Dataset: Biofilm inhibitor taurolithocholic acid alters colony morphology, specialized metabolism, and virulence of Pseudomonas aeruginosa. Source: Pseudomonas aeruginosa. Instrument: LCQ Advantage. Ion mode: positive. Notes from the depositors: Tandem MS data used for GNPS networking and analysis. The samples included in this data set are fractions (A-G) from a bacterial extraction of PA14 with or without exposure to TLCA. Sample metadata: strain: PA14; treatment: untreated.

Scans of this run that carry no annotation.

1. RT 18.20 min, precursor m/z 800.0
- Strong [>50%]: 260.9 571.1 572.1 593.4 657.3 662.5 704.0 725.6 781.4
- Medium [15-50%]: 249.4 384.8 438.6 452.0 527.0 539.9 600.7 642.0 672.2 680.2 703.1 731.1 761.5

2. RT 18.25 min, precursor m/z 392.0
- Strong [>50%]: 149.0 278.7
- Medium [15-50%]: 166.8 260.4
- Weak [<15%]: 112.5 150.1 163.1 166.1 180.7 257.2 258.9 278.0 279.7

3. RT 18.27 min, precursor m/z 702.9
- Strong [>50%]: 409.0 567.3
- Medium [15-50%]: 238.9 295.7 360.7 581.0 589.7 601.9 622.9 685.1 687.4
- Weak [<15%]: 342.0 355.2 418.6 575.1 591.4 662.3 674.7 684.0

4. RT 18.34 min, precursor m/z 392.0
- Strong [>50%]: 149.0 278.7
- Medium [15-50%]: 166.8
- Weak [<15%]: 111.9 112.7 149.9 163.0 165.1 167.7 180.7 259.4 260.5 277.7 279.8

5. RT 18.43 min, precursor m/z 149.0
- Strong [>50%]: 116.6
- Medium [15-50%]: 129.8 134.5
- Weak [<15%]: 87.0 106.9 115.1 115.8 120.6 130.8 149.0

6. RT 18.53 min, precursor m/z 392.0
- Strong [>50%]: 149.0 166.7 278.8
- Medium [15-50%]: 260.4
- Weak [<15%]: 111.6 112.6 150.0 163.0 167.6 180.7 257.9 259.4 261.1 278.1 279.7

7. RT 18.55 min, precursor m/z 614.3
- Strong [>50%]: 596.6
- Medium [15-50%]: 277.0 300.9 303.9 510.4 577.1
- Weak [<15%]: 204.7 312.9 336.0 391.8 415.0 416.8 418.4 457.0 466.4 514.4 520.2 562.6 578.0 584.9

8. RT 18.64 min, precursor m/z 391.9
- Strong [>50%]: 149.0 166.8 278.8
- Medium [15-50%]: 260.5
- Weak [<15%]: 112.6 148.4 150.0 150.8 162.9 167.8 180.7 259.7 277.9 279.8

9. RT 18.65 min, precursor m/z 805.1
- Strong [>50%]: 413.1 414.0
- Medium [15-50%]: 651.8 759.1
- Weak [<15%]: 323.5 358.1 379.7 442.6 474.7 492.4 506.5 591.3 610.7 629.5 656.3 685.2 762.6 786.2 787.2 795.7 798.3 805.4

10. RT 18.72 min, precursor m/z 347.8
- Strong [>50%]: 330.8
- Medium [15-50%]: 338.9
- Weak [<15%]: 117.2 129.0 235.0 241.9 247.7 248.4 299.4 304.1 312.1 329.0 332.3

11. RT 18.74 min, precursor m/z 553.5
- Strong [>50%]: 553.2
- Weak [<15%]: 267.9 297.1 299.1 313.4 327.3 383.1 411.1 423.1 424.1 425.4 426.1 437.1 438.3 503.9 510.2 521.1 525.1 535.2 536.3 537.5 550.5

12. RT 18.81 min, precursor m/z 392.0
- Strong [>50%]: 149.0 166.8 278.7
- Medium [15-50%]: 260.4
- Weak [<15%]: 112.0 148.0 149.9 163.0 167.7 180.6 258.2 259.6 279.9

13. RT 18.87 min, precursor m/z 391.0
- Strong [>50%]: 149.0 278.7
- Medium [15-50%]: 166.7
- Weak [<15%]: 112.6 120.9 163.0 166.0 180.7 259.0 259.8 260.5 277.9

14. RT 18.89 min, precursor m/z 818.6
- Strong [>50%]: 515.2 705.9 725.7 772.8 782.9 817.1
- Medium [15-50%]: 366.9 429.1 441.2 444.3 505.0 556.8 593.2 671.5 716.4 740.0 772.2 801.3
- Weak [<15%]: 631.9

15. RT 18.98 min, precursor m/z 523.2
- Strong [>50%]: 359.3 409.7 410.6 505.0 523.4
- Medium [15-50%]: 188.6 189.8 268.7 365.1 365.8 368.4 378.8 382.9 386.2 395.5 396.3 425.1 427.7 514.3
- Weak [<15%]: 172.0 296.0 423.8

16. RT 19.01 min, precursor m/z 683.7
- Strong [>50%]: 358.4 428.8
- Medium [15-50%]: 607.8
- Weak [<15%]: 284.9 354.8 357.2 372.2 389.7 413.2 460.0 476.8 505.1 506.3 521.8 571.4 572.3 603.3 617.2 651.4 664.9 674.0 676.4

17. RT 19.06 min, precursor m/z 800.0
- Strong [>50%]: 310.0 348.9 468.5 469.3 510.7 547.9 557.7 580.9 650.0 681.8 720.7 737.6 781.4 800.2
- Medium [15-50%]: 271.7 337.0 431.9 471.8 542.0 635.4 653.2
- Weak [<15%]: 508.2

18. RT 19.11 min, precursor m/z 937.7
- Strong [>50%]: 644.2 790.3
- Medium [15-50%]: 645.3 791.2
- Weak [<15%]: 474.5 545.1 546.2 589.4 590.5 592.3 605.3 618.2 642.4 643.3 771.3 883.2 891.0 899.1 901.0 901.8 902.4 921.1

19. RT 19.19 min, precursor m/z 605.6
- Strong [>50%]: 548.9 595.0
- Medium [15-50%]: 334.3 369.6 392.1 425.5 426.3 446.9 478.2 483.0 493.1 549.6
- Weak [<15%]: 314.2 353.5 379.3 418.2 440.5 479.4 558.5 571.2 586.8 590.4

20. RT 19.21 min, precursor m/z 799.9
- Strong [>50%]: 381.7 473.1 497.4 641.5 714.0 796.7
- Medium [15-50%]: 256.7 427.7 507.9 639.9 696.9 705.2 764.2 780.6
- Weak [<15%]: 408.1 474.2 598.9 756.4 770.2 781.2

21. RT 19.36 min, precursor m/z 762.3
- Strong [>50%]: 300.5 358.3 429.0 504.8 715.7
- Medium [15-50%]: 266.3 274.8 280.9 281.9 301.7 333.7 360.4 361.5 414.8 431.9 506.8 616.3 641.9 644.4 706.8 708.8 747.8

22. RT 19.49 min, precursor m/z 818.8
- Strong [>50%]: 371.4 671.7 783.5 795.8
- Medium [15-50%]: 309.1 474.6 489.0 527.4 543.4 556.8 557.8 660.9 718.5 729.2 772.1 800.9
- Weak [<15%]: 562.7 579.3 591.4 619.3 818.4

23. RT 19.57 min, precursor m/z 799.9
- Strong [>50%]: 652.2 753.2 763.0 763.9
- Medium [15-50%]: 305.5 544.4 634.8 683.4 691.4 693.2 781.3
- Weak [<15%]: 324.9 347.2 446.9 596.3 682.7 694.9 755.4 782.0 782.6 800.1

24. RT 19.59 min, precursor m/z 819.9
- Strong [>50%]: 801.4
- Medium [15-50%]: 320.5 324.4 394.8 441.1 524.9 609.5 658.9 758.6 769.2 782.7
- Weak [<15%]: 520.3 534.2 622.4 723.2 735.6 739.1

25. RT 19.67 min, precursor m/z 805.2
- Strong [>50%]: 413.0 414.0
- Medium [15-50%]: 505.5 534.3 655.9
- Weak [<15%]: 300.9 309.0 342.1 423.1 431.8 504.7 506.5 590.8 620.6 629.0 647.8 682.7 739.8 759.3 772.1 786.0 805.4

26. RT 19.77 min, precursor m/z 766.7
- Strong [>50%]: 571.0 693.9 761.1
- Medium [15-50%]: 299.0 306.8 366.9 381.2 452.9 512.9 629.2
- Weak [<15%]: 421.4 476.2 534.9 601.2 704.2 707.1 709.1 735.4 749.7 750.5

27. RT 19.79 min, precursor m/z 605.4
- Strong [>50%]: 272.2 307.1 425.5 493.2 559.0 575.9 595.0
- Medium [15-50%]: 305.4 347.9 352.6 354.2 362.3 369.8 381.2 446.9 470.8 483.1 506.3 522.5 548.9 549.6 588.0

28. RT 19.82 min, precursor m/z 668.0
- Strong [>50%]: 565.4 583.6
- Medium [15-50%]: 298.5 300.1 326.2 474.5 498.1 538.1 578.3 602.1 613.8 649.3 655.3 659.1
- Weak [<15%]: 334.9 376.6 492.3 526.4 597.0 623.2 650.3 651.6

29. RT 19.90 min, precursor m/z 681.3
- Strong [>50%]: 389.0 486.2 605.1 681.3
- Medium [15-50%]: 234.7 307.7 343.2 348.8 377.0 450.7 547.6 572.6 578.6 600.1 635.3
- Weak [<15%]: 400.0 568.9 644.4

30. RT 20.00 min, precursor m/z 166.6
- Strong [>50%]: 149.0
- Medium [15-50%]: 120.0
- Weak [<15%]: 68.8 74.6 104.7 133.6 134.7 152.4 166.9

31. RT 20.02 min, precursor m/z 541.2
- Strong [>50%]: 467.0 468.1 541.1
- Medium [15-50%]: 258.2 283.9 425.6 468.7 496.9 522.2
- Weak [<15%]: 198.8 269.6 280.3 311.3 357.8 429.7 439.4 446.9 455.3 478.5 517.4 520.9 523.2

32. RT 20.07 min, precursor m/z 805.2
- Strong [>50%]: 413.1 414.1
- Weak [<15%]: 301.1 365.3 428.7 453.5 480.7 489.3 507.6 540.6 549.0 561.0 591.1 636.4 647.1 676.7 720.0 754.1 757.8 759.2 785.9 805.4

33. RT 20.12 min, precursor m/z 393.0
- Strong [>50%]: 149.0 150.0 166.7 279.8
- Medium [15-50%]: 167.7 261.5 278.7
- Weak [<15%]: 112.0 112.9 162.9 164.1 168.8 182.4 260.1 260.8 262.6 277.3 280.8 335.9 356.8 374.7 393.3

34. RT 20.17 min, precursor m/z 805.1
- Strong [>50%]: 413.1 414.1
- Weak [<15%]: 284.7 461.2 484.2 550.5 553.5 650.2 655.7 676.2 741.0 788.5 805.1

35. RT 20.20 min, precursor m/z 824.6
- Strong [>50%]: 532.1 557.2 635.4 695.0 792.3 822.6
- Medium [15-50%]: 312.6 476.8 524.4 623.6 680.3 695.6 739.0 741.6 759.8 761.1 770.0 775.0 788.4 796.0 806.3 824.2

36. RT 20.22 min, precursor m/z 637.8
- Strong [>50%]: 399.1 501.9 637.4
- Medium [15-50%]: 242.6 320.7 383.5 384.4 426.1 430.4 494.1 506.2 622.3
- Weak [<15%]: 328.0 338.7 380.1 477.1 479.9 524.1 619.1

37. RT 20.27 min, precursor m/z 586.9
- Strong [>50%]: 569.1
- Medium [15-50%]: 466.0 473.0
- Weak [<15%]: 200.6 488.5 491.5 554.8 568.1

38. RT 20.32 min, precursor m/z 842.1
- Strong [>50%]: 711.9 727.9 776.8
- Medium [15-50%]: 431.7 562.4 690.5 692.0 756.7 778.4 803.2 805.2 842.2
- Weak [<15%]: 442.1

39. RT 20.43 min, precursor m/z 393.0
- Strong [>50%]: 149.0 150.1 166.8 279.7
- Medium [15-50%]: 167.8 261.7 278.9
- Weak [<15%]: 112.5 113.5 150.9 163.1 168.9 180.7 181.7 257.6 259.2 259.9 260.7 262.6 277.3 278.2 280.8

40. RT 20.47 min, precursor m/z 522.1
- Strong [>50%]: 358.8 365.7 409.7
- Medium [15-50%]: 274.6 297.5 320.4 329.0 375.6 379.7 395.8 476.1 487.1 504.2 505.0 522.1
- Weak [<15%]: 279.8 284.8 301.7 345.3 384.9 431.0 489.2

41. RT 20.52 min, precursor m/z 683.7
- Strong [>50%]: 358.2 428.7
- Medium [15-50%]: 284.7 324.3 354.9 358.9 372.4 414.7 446.1 545.7 602.5
- Weak [<15%]: 312.6 342.5 390.0 450.9 460.7 488.3 506.2 526.6 556.0 580.6 597.6

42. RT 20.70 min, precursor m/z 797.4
- Strong [>50%]: 572.3 716.4 797.4
- Medium [15-50%]: 414.1 423.7 642.0 656.3 686.6 739.9
- Weak [<15%]: 782.4

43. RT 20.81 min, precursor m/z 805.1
- Strong [>50%]: 413.1 414.0
- Weak [<15%]: 300.6 338.2 354.7 407.0 412.3 432.5 508.1 601.8 651.0 659.5 682.0 708.8 730.2 731.4 737.2 740.6

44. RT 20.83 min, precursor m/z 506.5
- Strong [>50%]: 294.8 379.2 394.8 417.0
- Medium [15-50%]: 300.7 317.2 335.0 413.0 493.5
- Weak [<15%]: 382.9 442.9 502.7

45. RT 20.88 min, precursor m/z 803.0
- Strong [>50%]: 516.5 728.8 798.2 803.1
- Medium [15-50%]: 448.7 475.2 546.8 576.2 580.7 619.5 649.7 675.6 723.4 727.0 729.6 771.6
- Weak [<15%]: 286.0 488.6 701.4 738.1

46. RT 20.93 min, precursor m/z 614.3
- Strong [>50%]: 362.2 398.4 458.1 576.2
- Medium [15-50%]: 270.8 314.7 404.3 449.6 456.9 498.5 540.9 568.7 571.7
- Weak [<15%]: 533.3

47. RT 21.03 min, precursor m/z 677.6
- Strong [>50%]: 405.9 453.0 565.5 632.4
- Medium [15-50%]: 244.6 325.3 432.9 551.6 582.9 592.1 601.5 644.4 670.1
- Weak [<15%]: 481.7

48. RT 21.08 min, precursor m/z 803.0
- Strong [>50%]: 674.2 729.1 735.2
- Medium [15-50%]: 430.8 454.3 544.5 603.7 630.6 633.6 676.5 784.1 803.1
- Weak [<15%]: 413.2 503.2 684.5 740.0 764.5 801.4

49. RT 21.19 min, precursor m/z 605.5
- Strong [>50%]: 493.1 549.3 595.1
- Medium [15-50%]: 425.8 482.7
- Weak [<15%]: 306.4 313.7 362.5 369.8 370.8 380.8 409.9 417.7 418.6 424.9 426.4 436.9 464.6 478.4 494.6 576.6 596.1

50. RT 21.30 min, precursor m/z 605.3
- Strong [>50%]: 425.5 493.1 549.2 595.0
- Medium [15-50%]: 483.0
- Weak [<15%]: 248.5 306.6 321.6 329.8 334.8 369.8 410.0 417.3 418.4 424.3 436.9 441.4 464.1 493.9 514.4 594.0 596.1

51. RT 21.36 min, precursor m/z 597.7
- Strong [>50%]: 354.7 417.8 466.8 498.3 579.0
- Medium [15-50%]: 193.5 249.8 298.7 305.6 361.8 368.7 386.5 448.6 468.0 480.5 485.2 541.1 580.0 595.4 596.1
- Weak [<15%]: 328.3 462.5

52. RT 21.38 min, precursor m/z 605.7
- Strong [>50%]: 493.2 549.3 595.0
- Medium [15-50%]: 369.9 425.5 482.9 596.1
- Weak [<15%]: 306.5 313.6 354.2 363.1 365.1 368.6 385.5 402.3 410.1 418.6 426.5 436.9 441.5 478.4 514.4

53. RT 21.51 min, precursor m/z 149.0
- Strong [>50%]: 129.8 148.8
- Medium [15-50%]: 116.5

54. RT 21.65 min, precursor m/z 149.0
- Strong [>50%]: 116.6 149.1
- Medium [15-50%]: 101.7 129.9 134.6
- Weak [<15%]: 116.0 117.3 120.8 131.8

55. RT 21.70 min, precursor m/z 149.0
- Strong [>50%]: 116.8
- Medium [15-50%]: 116.0 120.9 122.0 134.2 149.0
- Weak [<15%]: 130.7 133.6

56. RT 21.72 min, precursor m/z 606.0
- Strong [>50%]: 493.3 549.2 595.0
- Medium [15-50%]: 369.5 425.6 482.9 596.1
- Weak [<15%]: 306.5 313.7 354.1 362.7 381.1 410.0 418.4 424.2 426.5 437.0 440.4 441.4 484.1 514.1 549.8

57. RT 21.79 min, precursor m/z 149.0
- Strong [>50%]: 116.6
- Medium [15-50%]: 101.5 118.8 120.7 134.6
- Weak [<15%]: 84.9 102.5 129.9 149.0

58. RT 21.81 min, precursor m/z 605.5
- Strong [>50%]: 493.2 549.1 595.0
- Medium [15-50%]: 313.6 369.4 425.6
- Weak [<15%]: 194.6 306.7 353.9 362.4 370.8 380.8 402.4 410.1 417.9 426.3 434.4 437.0 464.1 482.7 549.8 596.0

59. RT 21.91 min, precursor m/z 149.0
- Strong [>50%]: 116.6
- Medium [15-50%]: 134.8 148.9
- Weak [<15%]: 86.9 105.0 121.0 122.4 129.7

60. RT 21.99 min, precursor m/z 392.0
- Strong [>50%]: 149.0 166.7 278.7
- Medium [15-50%]: 260.5
- Weak [<15%]: 112.6 163.1 180.7 259.4 261.7

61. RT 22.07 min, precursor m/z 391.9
- Strong [>50%]: 149.0 278.7
- Medium [15-50%]: 166.8 260.5
- Weak [<15%]: 112.6 163.0 165.6 180.7 259.5 277.6

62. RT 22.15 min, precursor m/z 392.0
- Strong [>50%]: 149.0 166.8 278.7
- Medium [15-50%]: 260.4
- Weak [<15%]: 112.7 121.1 150.1 163.0 166.0 180.7 258.9 261.0 277.4

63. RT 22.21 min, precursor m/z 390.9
- Strong [>50%]: 149.0 166.8 278.7
- Weak [<15%]: 112.6 162.9 181.1 259.3 260.4 277.7
